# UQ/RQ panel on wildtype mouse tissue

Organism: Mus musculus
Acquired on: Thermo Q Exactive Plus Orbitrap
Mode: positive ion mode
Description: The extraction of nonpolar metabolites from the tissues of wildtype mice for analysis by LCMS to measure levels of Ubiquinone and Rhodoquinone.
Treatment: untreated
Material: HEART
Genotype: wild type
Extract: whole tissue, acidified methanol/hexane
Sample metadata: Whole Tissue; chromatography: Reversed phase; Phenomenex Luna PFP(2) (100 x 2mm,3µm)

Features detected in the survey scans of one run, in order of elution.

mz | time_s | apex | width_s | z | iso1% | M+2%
642.601 | 373 | 1.5e4 | 23 | - | - | -
892.686 | 373 | 1.8e4 | 6 | - | - | -
788.615 | 373 | 1.5e4 | 9 | - | - | -
996.758 | 374 | 2.1e4 | 6 | - | - | -
687.402 | 374 | 1.3e4 | 9 | - | - | -
971.736 | 375 | 3.2e4 | 8 | - | - | -
636.594 | 375 | 3.1e4 | 32 | - | - | -
974.824 | 375 | 2.9e4 | 7 | 1 | 78 | 47
995.740 | 375 | 2.8e4 | 8 | - | - | -
979.774 | 375 | 2.8e4 | 7 | 1 | 68 | -
753.509 | 375 | 1.5e4 | 6 | - | - | -
619.425 | 375 | 1.4e4 | 7 | - | - | -
925.805 | 376 | 2.5e4 | 4 | - | - | -
655.607 | 376 | 1.4e4 | 20 | - | - | -
881.643 | 376 | 1.3e4 | 5 | - | - | -
930.743 | 376 | 2.0e4 | 6 | - | - | -
757.455 | 376 | 1.3e4 | 4 | - | - | -
623.506 | 376 | 1.3e4 | 14 | - | - | -
635.466 | 377 | 1.7e4 | 21 | - | - | -
683.431 | 377 | 1.4e4 | 44 | - | - | -
902.727 | 378 | 3.4e4 | 12 | - | - | -
633.458 | 378 | 1.4e4 | 5 | - | - | -
777.574 | 378 | 1.4e4 | 15 | - | - | -
710.502 | 379 | 1.2e4 | 7 | - | - | -
939.743 | 379 | 3.1e4 | 45 | 1 | 54 | -
892.800 | 379 | 2.2e4 | 5 | - | - | -
915.723 | 379 | 1.8e4 | 17 | 1 | 53 | -
677.464 | 380 | 2.1e4 | 13 | - | - | -
608.603 | 380 | 1.5e4 | 17 | - | - | -
926.236 | 380 | 1.4e4 | 8 | - | - | -
705.504 | 380 | 1.3e4 | 58 | 1 | 64 | -
676.445 | 381 | 2.1e4 | 7 | - | - | -
732.549 | 381 | 1.7e4 | 40 | - | - | -
962.708 | 381 | 1.5e4 | 11 | - | - | -
810.563 | 381 | 1.4e4 | 15 | - | - | -
881.626 | 381 | 1.3e4 | 4 | - | - | -
889.657 | 381 | 1.3e4 | 7 | - | - | -
949.651 | 381 | 1.2e4 | 7 | - | - | -
884.687 | 381 | 3.3e4 | 33 | - | - | -
774.448 | 381 | 2.6e4 | 31 | - | - | -
835.570 | 381 | 2.6e4 | 101 | - | - | -
649.431 | 381 | 2.4e4 | 44 | - | - | -
871.733 | 381 | 2.3e4 | 7 | - | - | -
643.366 | 381 | 2.0e4 | 34 | - | - | -
699.403 | 381 | 1.8e4 | 10 | - | - | -
602.521 | 381 | 1.7e4 | 7 | - | - | -
934.687 | 381 | 1.7e4 | 7 | - | - | -
647.476 | 381 | 1.6e4 | 14 | - | - | -
682.631 | 381 | 1.5e4 | 10 | - | - | -
931.707 | 381 | 1.4e4 | 5 | - | - | -
753.514 | 381 | 1.3e4 | 9 | - | - | -
938.239 | 381 | 1.3e4 | 9 | - | - | -
746.553 | 381 | 1.2e4 | 7 | - | - | -
650.432 | 382 | 2.6e4 | 14 | 1 | 58 | -
635.460 | 382 | 1.9e4 | 27 | - | - | -
912.224 | 382 | 1.9e4 | 7 | 1 | 64 | -
855.738 | 382 | 1.6e4 | 9 | - | - | -
887.705 | 382 | 1.5e4 | 13 | - | - | -
881.761 | 382 | 1.4e4 | 7 | - | - | -
871.720 | 383 | 2.9e4 | 6 | - | - | -
906.764 | 383 | 1.5e4 | 6 | - | - | -
704.516 | 383 | 1.3e4 | 42 | - | - | -
855.760 | 383 | 2.0e4 | 6 | 1 | 43 | -
792.566 | 383 | 1.7e4 | 20 | 1 | 80 | -
624.416 | 383 | 1.5e4 | 7 | - | - | -
925.234 | 384 | 1.5e4 | 11 | - | - | -
899.219 | 384 | 1.2e4 | 6 | - | - | -
600.472 | 384 | 2.0e4 | 28 | - | - | -
716.547 | 384 | 1.5e4 | 6 | - | - | -
961.709 | 384 | 1.4e4 | 14 | - | - | -
767.530 | 384 | 1.3e4 | 57 | - | - | -
854.743 | 384 | 1.3e4 | 4 | - | - | -
621.436 | 385 | 2.9e4 | 30 | - | - | -
661.500 | 385 | 1.2e4 | 11 | - | - | -
908.677 | 386 | 2.3e4 | 9 | - | - | -
882.667 | 386 | 2.0e4 | 6 | - | - | -
670.424 | 386 | 1.9e4 | 20 | - | - | -
743.436 | 386 | 1.9e4 | 14 | - | - | -
858.667 | 386 | 1.8e4 | 33 | 1 | 53 | -
792.551 | 386 | 1.6e4 | 6 | - | - | -
796.521 | 386 | 1.6e4 | 11 | - | - | -
714.444 | 386 | 1.5e4 | 9 | - | - | -
721.496 | 386 | 1.5e4 | 68 | - | - | -
837.577 | 386 | 1.4e4 | 6 | - | - | -
639.413 | 386 | 1.3e4 | 23 | 1 | 65 | -
811.560 | 386 | 1.3e4 | 10 | - | - | -
629.497 | 386 | 1.3e4 | 20 | - | - | -
936.710 | 386 | 2.4e4 | 64 | - | - | -
815.665 | 386 | 2.3e4 | 5 | 1 | 82 | -
886.705 | 387 | 2.5e4 | 14 | - | - | -
688.524 | 387 | 2.2e4 | 135 | - | - | -
605.415 | 387 | 2.1e4 | 30 | - | - | -
687.402 | 387 | 1.9e4 | 29 | - | - | -
647.463 | 387 | 1.6e4 | 11 | - | - | -
857.659 | 387 | 1.5e4 | 28 | - | - | -
874.794 | 388 | 2.4e4 | 3 | - | - | -
880.616 | 388 | 2.3e4 | 5 | - | - | -
918.697 | 388 | 1.4e4 | 12 | - | - | -
683.443 | 388 | 1.3e4 | 6 | - | - | -
614.490 | 389 | 1.8e4 | 41 | - | - | -
698.661 | 389 | 1.6e4 | 7 | - | - | -
944.727 | 389 | 1.3e4 | 13 | - | - | -
774.581 | 389 | 1.2e4 | 83 | - | - | -
881.642 | 389 | 2.6e4 | 9 | - | - | -
973.748 | 389 | 1.9e4 | 14 | - | - | -
702.534 | 389 | 1.2e4 | 32 | - | - | -
787.596 | 389 | 1.2e4 | 31 | - | - | -
976.836 | 390 | 2.0e4 | 7 | - | - | -
716.555 | 390 | 1.8e4 | 20 | 1 | 47 | -
788.609 | 390 | 1.7e4 | 53 | - | - | -
647.475 | 390 | 1.4e4 | 4 | - | - | -
710.510 | 390 | 1.3e4 | 9 | - | - | -
951.846 | 391 | 2.8e4 | 6 | - | - | -
981.798 | 391 | 1.9e4 | 7 | - | - | -
744.578 | 391 | 1.2e4 | 56 | - | - | -
753.509 | 392 | 1.4e4 | 13 | - | - | -
727.465 | 392 | 2.0e4 | 16 | - | - | -
922.740 | 394 | 2.7e4 | 7 | - | - | -
693.456 | 394 | 1.7e4 | 17 | - | - | -
926.797 | 394 | 1.5e4 | 23 | - | - | -
887.683 | 394 | 1.4e4 | 5 | - | - | -
969.729 | 394 | 1.4e4 | 9 | - | - | -
796.541 | 394 | 1.2e4 | 6 | - | - | -
751.509 | 394 | 1.2e4 | 6 | - | - | -
633.447 | 394 | 1.2e4 | 12 | - | - | -
726.466 | 394 | 1.4e4 | 19 | - | - | -
908.694 | 395 | 2.7e4 | 3 | - | - | -
941.740 | 395 | 1.8e4 | 10 | - | - | -
931.678 | 395 | 1.5e4 | 7 | - | - | -
614.491 | 395 | 1.9e4 | 15 | - | - | -
819.597 | 395 | 1.9e4 | 26 | - | - | -
793.571 | 395 | 1.4e4 | 4 | - | - | -
967.657 | 395 | 1.3e4 | 7 | - | - | -
899.778 | 396 | 2.1e4 | 12 | - | - | -
814.648 | 396 | 1.4e4 | 7 | - | - | -
892.705 | 397 | 2.1e4 | 7 | - | - | -
866.711 | 397 | 2.1e4 | 5 | - | - | -
791.544 | 397 | 1.9e4 | 55 | - | - | -
882.693 | 397 | 3.2e4 | 4 | - | - | -
670.625 | 397 | 2.4e4 | 22 | - | - | -
750.527 | 397 | 1.8e4 | 60 | - | - | -
792.548 | 397 | 1.7e4 | 6 | - | - | -
830.644 | 397 | 1.2e4 | 16 | - | - | -
865.733 | 398 | 3.0e4 | 4 | 1 | 72 | -
933.695 | 398 | 2.8e4 | 10 | 1 | 67 | -
694.634 | 398 | 2.5e4 | 38 | - | - | -
872.780 | 398 | 1.8e4 | 7 | - | - | -
810.552 | 398 | 1.6e4 | 17 | - | - | -
751.521 | 398 | 1.5e4 | 68 | - | - | -
636.588 | 399 | 2.8e4 | 7 | - | - | -
605.416 | 399 | 2.1e4 | 58 | - | - | -
860.783 | 399 | 2.1e4 | 6 | - | - | -
918.706 | 399 | 1.8e4 | 16 | - | - | -
944.722 | 399 | 1.2e4 | 12 | - | - | -
855.681 | 399 | 2.2e4 | 6 | 1 | 69 | 88
836.579 | 399 | 1.5e4 | 35 | - | - | -
732.545 | 399 | 1.4e4 | 14 | - | - | -
707.476 | 399 | 1.4e4 | 28 | - | - | -
645.496 | 399 | 1.4e4 | 20 | - | - | -
861.603 | 399 | 1.3e4 | 10 | - | - | -
834.754 | 400 | 1.2e4 | 5 | - | - | -
655.382 | 400 | 2.0e4 | 58 | - | - | -
905.615 | 400 | 1.6e4 | 8 | - | - | -
710.512 | 400 | 1.3e4 | 12 | - | - | -
845.612 | 400 | 1.3e4 | 22 | - | - | -
757.464 | 402 | 1.6e4 | 14 | - | - | -
677.474 | 402 | 1.5e4 | 4 | - | - | -
866.702 | 402 | 1.4e4 | 9 | - | - | -
695.639 | 402 | 1.3e4 | 20 | - | - | -
802.597 | 402 | 1.2e4 | 28 | - | - | -
857.657 | 402 | 1.4e4 | 7 | - | - | -
682.637 | 403 | 3.4e4 | 22 | 1 | 48 | -
652.628 | 403 | 2.0e4 | 12 | 1 | 49 | -
796.541 | 403 | 1.4e4 | 28 | 1 | 76 | -
981.797 | 403 | 2.1e4 | 7 | 1 | 88 | -
976.843 | 403 | 2.0e4 | 8 | 1 | 61 | -
770.742 | 403 | 1.4e4 | 6 | 1 | 41 | -
889.661 | 403 | 1.3e4 | 20 | - | - | -
997.772 | 404 | 2.5e4 | 8 | 1 | 73 | -
950.838 | 404 | 2.3e4 | 9 | - | - | -
618.627 | 404 | 1.6e4 | 28 | 1 | 50 | -
753.507 | 404 | 1.6e4 | 25 | - | - | -
934.688 | 404 | 1.6e4 | 10 | - | - | -
727.461 | 404 | 1.4e4 | 10 | - | - | -
837.588 | 404 | 1.2e4 | 23 | - | - | -
611.604 | 404 | 1.2e4 | 6 | - | - | -
793.571 | 405 | 1.4e4 | 23 | - | - | -
881.628 | 405 | 2.6e4 | 7 | - | - | -
681.492 | 405 | 2.6e4 | 25 | - | - | -
635.462 | 405 | 1.8e4 | 20 | - | - | -
952.833 | 406 | 1.4e4 | 5 | - | - | -
957.769 | 406 | 1.3e4 | 5 | - | - | -
891.687 | 407 | 2.1e4 | 15 | - | - | -
774.448 | 407 | 2.0e4 | 41 | - | - | -
868.709 | 407 | 1.8e4 | 2 | - | - | -
963.716 | 407 | 1.8e4 | 18 | - | - | -
886.705 | 407 | 1.6e4 | 5 | - | - | -
865.675 | 407 | 1.5e4 | 6 | - | - | -
841.677 | 407 | 1.4e4 | 5 | - | - | -
732.556 | 407 | 1.3e4 | 6 | - | - | -
801.606 | 407 | 1.3e4 | 5 | - | - | -
969.715 | 407 | 1.2e4 | 12 | - | - | -
818.473 | 407 | 1.2e4 | 10 | - | - | -
621.428 | 407 | 2.6e4 | 7 | 1 | 36 | -
933.684 | 407 | 2.4e4 | 2 | - | - | -
918.712 | 407 | 1.4e4 | 19 | - | - | -
965.713 | 407 | 1.3e4 | 20 | - | - | -
676.452 | 407 | 1.3e4 | 12 | - | - | -
836.582 | 407 | 1.3e4 | 15 | - | - | -
791.553 | 408 | 1.5e4 | 5 | - | - | -
926.826 | 408 | 2.4e4 | 8 | - | - | -
868.700 | 408 | 1.5e4 | 7 | - | - | -
931.789 | 409 | 3.0e4 | 15 | 1 | 76 | -
964.718 | 409 | 1.7e4 | 13 | - | - | -
639.409 | 409 | 1.4e4 | 12 | - | - | -
649.442 | 410 | 2.2e4 | 7 | - | - | -
635.453 | 410 | 1.4e4 | 4 | - | - | -
677.466 | 410 | 2.6e4 | 9 | - | - | -
774.437 | 410 | 1.8e4 | 16 | - | - | -
693.469 | 410 | 1.5e4 | 7 | - | - | -
940.254 | 410 | 1.3e4 | 7 | 2 | 164 | -
648.471 | 410 | 1.3e4 | 4 | - | - | -
679.478 | 411 | 2.5e4 | 50 | - | - | -
927.249 | 411 | 1.6e4 | 10 | - | - | -
647.474 | 411 | 1.4e4 | 22 | - | - | -
619.424 | 412 | 1.6e4 | 6 | - | - | -
810.562 | 412 | 1.3e4 | 18 | - | - | -
886.714 | 412 | 1.6e4 | 5 | - | - | -
652.447 | 413 | 1.7e4 | 12 | - | - | -
650.442 | 413 | 1.5e4 | 16 | - | - | -
693.458 | 413 | 1.3e4 | 3 | - | - | -
887.712 | 413 | 1.7e4 | 5 | - | - | -
801.594 | 413 | 1.6e4 | 28 | - | - | -
928.250 | 413 | 1.2e4 | 9 | - | - | -
659.515 | 413 | 1.2e4 | 35 | - | - | -
650.432 | 414 | 1.8e4 | 9 | - | - | -
716.558 | 414 | 1.5e4 | 7 | - | - | -
757.465 | 414 | 1.4e4 | 30 | - | - | -
933.677 | 415 | 1.9e4 | 6 | - | - | -
927.713 | 415 | 1.7e4 | 4 | - | - | -
732.550 | 415 | 1.3e4 | 11 | 1 | 67 | -
932.769 | 415 | 1.2e4 | 12 | - | - | -
914.739 | 415 | 2.5e4 | 14 | 1 | 59 | -
649.437 | 415 | 2.3e4 | 50 | - | - | -
651.442 | 415 | 1.5e4 | 22 | - | - | -
855.174 | 415 | 1.3e4 | 9 | 1 | 58 | -
681.483 | 415 | 1.2e4 | 8 | - | - | -
872.711 | 416 | 2.2e4 | 9 | - | - | -
920.729 | 416 | 2.0e4 | 6 | - | - | -
822.761 | 416 | 3.0e4 | 9 | 1 | 78 | -
639.420 | 416 | 1.5e4 | 11 | - | - | -
631.628 | 417 | 1.5e4 | 20 | - | - | -
901.230 | 417 | 1.2e4 | 7 | - | - | -
853.175 | 418 | 1.7e4 | 9 | - | - | -
914.239 | 418 | 1.4e4 | 9 | - | - | -
619.431 | 418 | 1.3e4 | 6 | - | - | -
854.172 | 418 | 1.5e4 | 8 | - | - | -
841.676 | 418 | 1.4e4 | 9 | - | - | -
650.438 | 418 | 1.3e4 | 10 | - | - | -
908.667 | 419 | 1.6e4 | 7 | - | - | -
748.555 | 419 | 1.4e4 | 6 | - | - | -
687.396 | 419 | 1.4e4 | 10 | - | - | -
601.515 | 419 | 1.3e4 | 6 | - | - | -
887.730 | 419 | 1.5e4 | 4 | - | - | -
814.644 | 419 | 1.4e4 | 22 | - | - | -
958.796 | 420 | 1.4e4 | 11 | - | - | -
710.515 | 420 | 1.3e4 | 17 | - | - | -
983.818 | 421 | 1.7e4 | 3 | 1 | 73 | -
948.754 | 421 | 1.4e4 | 3 | - | - | -
667.455 | 421 | 1.2e4 | 9 | - | - | -
626.667 | 421 | 1.9e4 | 8 | - | - | -
647.463 | 421 | 1.4e4 | 6 | - | - | -
952.827 | 421 | 1.2e4 | 10 | - | - | -
792.553 | 421 | 1.2e4 | 4 | - | - | -
978.851 | 421 | 1.2e4 | 9 | - | - | -
635.456 | 422 | 1.6e4 | 8 | - | - | -
957.796 | 423 | 2.0e4 | 12 | - | - | -
661.496 | 423 | 1.2e4 | 20 | - | - | -
891.689 | 424 | 2.6e4 | 22 | - | - | -
610.600 | 424 | 2.5e4 | 25 | - | - | -
775.574 | 424 | 1.8e4 | 139 | - | - | -
882.657 | 424 | 1.7e4 | 13 | - | - | -
915.701 | 424 | 1.3e4 | 4 | - | - | -
837.587 | 424 | 1.3e4 | 15 | - | - | -
857.659 | 424 | 1.3e4 | 12 | - | - | -
887.711 | 424 | 1.3e4 | 7 | - | - | -
862.603 | 424 | 1.3e4 | 16 | - | - | -
973.765 | 425 | 2.5e4 | 12 | 1 | 70 | -
638.606 | 425 | 2.1e4 | 22 | - | - | -
948.756 | 425 | 1.7e4 | 3 | - | - | -
918.701 | 425 | 1.5e4 | 10 | - | - | -
879.613 | 426 | 1.7e4 | 9 | - | - | -
810.550 | 426 | 1.7e4 | 18 | - | - | -
792.574 | 426 | 1.2e4 | 7 | - | - | -
892.690 | 426 | 1.8e4 | 25 | - | - | -
819.592 | 428 | 1.8e4 | 35 | - | - | -
836.577 | 428 | 1.6e4 | 11 | - | - | -
702.535 | 428 | 1.3e4 | 39 | - | - | -
879.747 | 429 | 2.3e4 | 12 | - | - | -
888.814 | 429 | 1.8e4 | 7 | - | - | -
951.688 | 429 | 1.6e4 | 15 | - | - | -
639.413 | 429 | 1.5e4 | 9 | - | - | -
760.580 | 429 | 1.5e4 | 71 | - | - | -
881.643 | 429 | 1.7e4 | 14 | - | - | -
619.428 | 429 | 1.7e4 | 18 | - | - | -
702.541 | 429 | 1.2e4 | 7 | - | - | -
940.750 | 430 | 1.2e4 | 9 | - | - | -
925.716 | 431 | 1.5e4 | 6 | - | - | -
677.467 | 431 | 1.9e4 | 8 | - | - | -
928.713 | 431 | 1.5e4 | 25 | - | - | -
941.730 | 431 | 1.3e4 | 5 | - | - | -
683.442 | 431 | 1.2e4 | 5 | - | - | -
920.724 | 432 | 3.0e4 | 137 | - | - | -
631.547 | 432 | 2.3e4 | 24 | - | - | -
716.550 | 432 | 1.5e4 | 5 | 1 | 56 | -
666.459 | 432 | 1.3e4 | 22 | - | - | -
945.730 | 432 | 1.2e4 | 28 | - | - | -
853.747 | 432 | 1.2e4 | 5 | - | - | -
880.613 | 432 | 1.2e4 | 9 | - | - | -
817.448 | 432 | 2.6e4 | 21 | - | - | -
905.610 | 432 | 1.3e4 | 14 | - | - | -
648.470 | 432 | 1.3e4 | 6 | - | - | -
933.685 | 433 | 2.7e4 | 21 | 1 | 64 | -
792.549 | 433 | 1.6e4 | 5 | - | - | -
687.402 | 433 | 1.4e4 | 14 | - | - | -
898.760 | 434 | 1.7e4 | 8 | - | - | -
889.648 | 434 | 1.2e4 | 15 | - | - | -
633.451 | 434 | 1.2e4 | 25 | - | - | -
861.610 | 434 | 1.5e4 | 23 | 1 | 74 | -
862.779 | 434 | 1.3e4 | 9 | - | - | -
931.700 | 434 | 1.3e4 | 7 | - | - | -
614.491 | 435 | 1.7e4 | 49 | - | - | -
626.669 | 435 | 2.9e4 | 10 | 1 | 47 | -
857.685 | 435 | 1.8e4 | 6 | - | - | -
639.420 | 435 | 1.5e4 | 15 | - | - | -
941.715 | 435 | 1.3e4 | 4 | - | - | -
892.695 | 437 | 1.5e4 | 14 | - | - | -
927.711 | 437 | 1.5e4 | 9 | - | - | -
907.639 | 438 | 3.0e4 | 2 | - | - | -
884.681 | 438 | 2.5e4 | 9 | - | - | -
610.598 | 438 | 2.3e4 | 9 | - | - | -
931.677 | 438 | 1.6e4 | 10 | - | - | -
801.608 | 438 | 1.4e4 | 8 | - | - | -
846.623 | 439 | 1.2e4 | 33 | - | - | -
881.759 | 440 | 2.3e4 | 3 | - | - | -
788.612 | 440 | 1.4e4 | 8 | - | - | -
791.547 | 440 | 2.1e4 | 34 | - | - | -
887.704 | 440 | 1.8e4 | 4 | - | - | -
841.680 | 440 | 1.7e4 | 9 | 1 | 64 | -
929.687 | 440 | 1.4e4 | 4 | - | - | -
693.465 | 441 | 1.9e4 | 38 | - | - | -
638.612 | 441 | 1.4e4 | 7 | - | - | -
840.661 | 441 | 1.3e4 | 51 | - | - | -
857.661 | 441 | 1.3e4 | 7 | - | - | -
670.423 | 442 | 1.4e4 | 25 | - | - | -
942.757 | 442 | 1.2e4 | 4 | - | - | -
929.839 | 442 | 1.5e4 | 8 | - | - | -
975.776 | 442 | 1.4e4 | 10 | 1 | 75 | -
787.600 | 442 | 1.2e4 | 17 | - | - | -
761.583 | 442 | 1.2e4 | 56 | - | - | -
819.601 | 443 | 1.7e4 | 18 | - | - | -
965.736 | 444 | 1.8e4 | 12 | - | - | -
621.445 | 444 | 2.5e4 | 5 | - | - | -
658.512 | 444 | 1.8e4 | 124 | - | - | -
975.764 | 444 | 1.6e4 | 13 | - | - | -
648.469 | 444 | 1.3e4 | 12 | - | - | -
704.515 | 444 | 1.2e4 | 22 | - | - | -
955.282 | 444 | 1.2e4 | 8 | 2 | 127 | -
713.444 | 445 | 2.5e4 | 22 | 1 | 44 | -
707.485 | 445 | 1.2e4 | 7 | - | - | -
679.474 | 445 | 3.1e4 | 25 | - | - | -
677.471 | 445 | 3.0e4 | 18 | - | - | -
774.440 | 445 | 2.0e4 | 4 | - | - | -
880.624 | 445 | 1.4e4 | 15 | - | - | -
966.737 | 446 | 1.7e4 | 17 | - | - | -
927.727 | 446 | 1.6e4 | 6 | - | - | -
699.407 | 446 | 1.6e4 | 39 | - | - | -
810.550 | 446 | 1.4e4 | 6 | - | - | -
929.265 | 447 | 1.6e4 | 13 | - | - | -
942.274 | 447 | 1.4e4 | 11 | 2 | 148 | -
653.454 | 447 | 1.8e4 | 18 | 1 | 40 | -
705.512 | 447 | 1.2e4 | 9 | - | - | -
652.447 | 448 | 2.6e4 | 19 | - | - | -
651.452 | 448 | 2.5e4 | 20 | - | - | -
965.721 | 448 | 1.7e4 | 4 | - | - | -
642.510 | 448 | 1.5e4 | 14 | - | - | -
792.573 | 448 | 1.2e4 | 24 | - | - | -
922.756 | 449 | 1.9e4 | 7 | - | - | -
931.688 | 449 | 1.8e4 | 10 | - | - | -
929.767 | 449 | 1.7e4 | 6 | 2 | 71 | -
619.425 | 449 | 1.4e4 | 12 | - | - | -
686.391 | 450 | 2.3e4 | 4 | - | - | -
927.709 | 450 | 1.7e4 | 7 | - | - | -
801.597 | 450 | 1.5e4 | 11 | - | - | -
774.580 | 450 | 1.2e4 | 26 | - | - | -
635.463 | 451 | 1.7e4 | 30 | - | - | -
905.628 | 451 | 1.6e4 | 28 | - | - | -
619.434 | 451 | 1.3e4 | 6 | - | - | -
916.254 | 451 | 1.2e4 | 13 | - | - | -
888.744 | 451 | 1.2e4 | 12 | - | - | -
